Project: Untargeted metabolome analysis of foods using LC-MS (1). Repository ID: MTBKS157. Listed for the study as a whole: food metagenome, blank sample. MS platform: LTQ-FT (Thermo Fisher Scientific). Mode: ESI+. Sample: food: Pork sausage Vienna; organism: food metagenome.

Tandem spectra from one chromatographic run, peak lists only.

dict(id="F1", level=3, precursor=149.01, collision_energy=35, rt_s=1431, msms=[(130.9466,9999)])

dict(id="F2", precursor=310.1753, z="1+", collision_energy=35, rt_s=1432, msms=[(116.0173,549),(125.9437,1581),(194.9399,6157),(213.0840,9999),(292.1342,860),(293.1883,622)])

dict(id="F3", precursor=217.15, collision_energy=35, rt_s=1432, msms=[(71.8813,8754),(117.9913,2719),(155.1095,629),(171.1122,5815),(198.9750,9999)])

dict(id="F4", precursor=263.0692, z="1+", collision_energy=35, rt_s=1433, msms=[(141.9679,719),(169.8858,2519),(227.0238,1423),(245.0346,9999)])

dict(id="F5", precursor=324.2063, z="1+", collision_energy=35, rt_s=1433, msms=[(268.1640,9999)])

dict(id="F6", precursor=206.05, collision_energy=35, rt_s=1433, msms=[(145.9392,9999)])

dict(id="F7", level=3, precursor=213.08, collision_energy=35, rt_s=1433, msms=[(69.9487,3083),(115.9518,9999)])

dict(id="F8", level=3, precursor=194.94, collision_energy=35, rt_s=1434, msms=[(125.8429,9999),(167.0764,1732)])

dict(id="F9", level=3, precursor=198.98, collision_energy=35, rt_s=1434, msms=[(138.7881,1008),(155.3362,1076),(171.0848,9999),(181.0937,836)])

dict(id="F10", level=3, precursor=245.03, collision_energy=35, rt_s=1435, msms=[(142.0093,845),(169.8452,9999),(198.9631,865),(226.9819,7856)])

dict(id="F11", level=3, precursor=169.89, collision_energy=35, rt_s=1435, msms=[(141.9662,9999)])

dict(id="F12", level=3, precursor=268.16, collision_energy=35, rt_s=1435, msms=[(212.0842,9999),(252.1275,647)])

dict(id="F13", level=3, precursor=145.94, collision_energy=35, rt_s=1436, msms=[(99.8621,9999),(117.9519,9140)])

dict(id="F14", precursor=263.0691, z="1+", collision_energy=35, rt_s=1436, msms=[(169.7901,2455),(227.0360,1775),(245.0163,9999)])

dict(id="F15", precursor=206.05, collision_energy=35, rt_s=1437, msms=[(145.9177,9999)])

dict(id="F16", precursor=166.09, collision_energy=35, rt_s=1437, msms=[(119.9393,9999),(149.0024,1019)])

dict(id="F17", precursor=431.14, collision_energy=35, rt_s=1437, msms=[(136.9953,9999),(200.0310,604),(202.9747,640),(211.1936,3552),(213.0541,1824),(228.1975,914),(254.9361,1258),(276.0810,606),(279.2979,495),(280.0666,423),(322.7560,595),(333.2483,7035),(347.7660,3310),(352.3255,495),(365.1608,3310),(367.2742,4995),(379.3825,6293),(385.2067,857),(386.7603,737),(390.1458,1228),(395.1857,1398),(396.3649,1185),(399.3957,1691),(404.9311,4929),(412.2826,4943),(413.0361,4670),(422.4368,8105)])

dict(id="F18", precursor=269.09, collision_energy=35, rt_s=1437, msms=[(136.9642,9999),(182.0041,1676),(187.1896,622),(223.1714,1699),(227.1460,554),(227.9757,496),(251.2357,5644),(259.7064,448)])

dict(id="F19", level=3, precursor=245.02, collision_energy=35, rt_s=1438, msms=[(141.9485,1330),(169.8811,9999),(199.0322,740),(226.9908,8525)])

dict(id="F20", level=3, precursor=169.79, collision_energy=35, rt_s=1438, msms=[(141.9677,9999)])

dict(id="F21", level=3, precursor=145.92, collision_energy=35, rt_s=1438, msms=[(99.9131,9999),(117.8600,7992)])

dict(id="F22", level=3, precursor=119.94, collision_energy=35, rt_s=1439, msms=[(92.8938,9999),(94.1056,927),(103.0824,1427),(110.8676,839)])

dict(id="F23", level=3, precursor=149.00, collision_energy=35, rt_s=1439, msms=[(130.8549,9999)])

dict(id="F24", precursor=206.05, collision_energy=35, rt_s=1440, msms=[(145.9218,9999)])

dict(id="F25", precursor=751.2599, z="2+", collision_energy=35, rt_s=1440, msms=[(383.9031,474),(447.3970,1180),(499.9902,2365),(594.4462,1268),(602.7413,936),(604.3937,1601),(632.2219,5576),(715.3976,5849),(733.3102,9999),(940.9092,608)])

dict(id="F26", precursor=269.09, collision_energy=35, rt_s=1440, msms=[(136.4119,1181),(137.0237,9999),(163.1699,1038),(223.3184,936),(227.4461,1774),(251.1609,1005)])

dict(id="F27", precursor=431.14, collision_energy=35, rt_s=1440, msms=[(136.8344,9999),(183.0964,753),(199.2529,1004),(240.9336,1372),(265.1544,881),(313.9271,933),(316.3476,4057),(317.0443,964),(318.7398,2673),(332.3406,749),(349.7674,533),(352.9878,2168),(357.9509,1335),(367.4116,513),(392.9146,1006),(393.9870,5331),(395.4046,570),(401.1469,920),(412.3078,1636),(413.1575,4841),(421.8907,5048)])

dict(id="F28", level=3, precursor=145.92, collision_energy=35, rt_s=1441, msms=[(99.9758,9999),(117.8459,7699)])

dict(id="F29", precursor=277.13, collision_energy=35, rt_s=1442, msms=[(109.9850,1172),(156.0872,1069),(192.0165,475),(210.0464,404),(215.1727,1161),(231.1155,8798),(235.2692,850),(259.0648,9999)])

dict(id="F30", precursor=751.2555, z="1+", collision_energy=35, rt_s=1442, msms=[(530.8647,1658),(594.4618,593),(632.2667,2693),(715.3038,3081),(733.4046,9999)])

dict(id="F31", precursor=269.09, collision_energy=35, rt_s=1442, msms=[(136.9566,9999),(181.7938,1171),(223.0669,1390),(228.1585,1549),(233.2346,1631),(251.2474,4145),(259.9971,537)])

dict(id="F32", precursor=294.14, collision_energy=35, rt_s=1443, msms=[(119.9693,1982),(129.9213,1071),(146.9969,3413),(248.1883,1072),(249.2392,835),(255.1989,896),(259.1166,2474),(260.1591,1239),(276.2354,3320),(277.1069,9999)])

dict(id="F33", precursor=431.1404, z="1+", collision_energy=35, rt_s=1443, msms=[(136.8772,9999),(175.0994,774),(210.1343,506),(233.0023,676),(285.2273,989),(296.9473,560),(311.9169,630),(315.8752,839),(317.1191,1384),(321.1028,1243),(329.0669,932),(334.9548,777),(352.8425,6118),(366.1996,674),(370.8244,1277),(375.9341,1682),(378.1671,3015),(385.0654,2824),(386.3698,512),(392.8451,831),(404.2387,844),(407.1182,565),(413.1828,2301),(415.8596,3945),(421.7868,1395),(422.8026,433),(425.1646,1904)])

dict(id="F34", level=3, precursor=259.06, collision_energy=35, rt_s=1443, msms=[(192.0189,1020),(215.1473,4848),(231.0750,9999)])

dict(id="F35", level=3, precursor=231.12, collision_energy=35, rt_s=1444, msms=[(159.9918,5024),(172.0798,571),(186.2048,662),(213.1019,9999),(214.1917,5790)])

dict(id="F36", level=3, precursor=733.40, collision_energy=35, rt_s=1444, msms=[(324.4582,1131),(447.2126,843),(540.2055,1758),(576.3889,1121),(715.3523,9999),(716.5750,481)])

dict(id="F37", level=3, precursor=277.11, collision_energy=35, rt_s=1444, msms=[(120.0422,9345),(248.2780,779),(249.1363,2407),(260.1317,9999)])

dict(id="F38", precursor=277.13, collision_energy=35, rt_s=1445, msms=[(156.1104,1278),(215.2059,1186),(224.2028,408),(231.1167,9999),(235.0725,676),(259.1931,9608)])

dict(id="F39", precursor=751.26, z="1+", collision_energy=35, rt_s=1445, msms=[(356.0873,445),(465.5518,588),(513.3788,507),(531.1762,1605),(594.4832,485),(630.2399,516),(632.2792,4196),(715.2855,5024),(719.3000,643),(733.3178,9999)])

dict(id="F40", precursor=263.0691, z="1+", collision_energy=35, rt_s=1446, msms=[(169.8172,775),(170.9057,2084),(227.9578,1876),(245.9823,9999)])
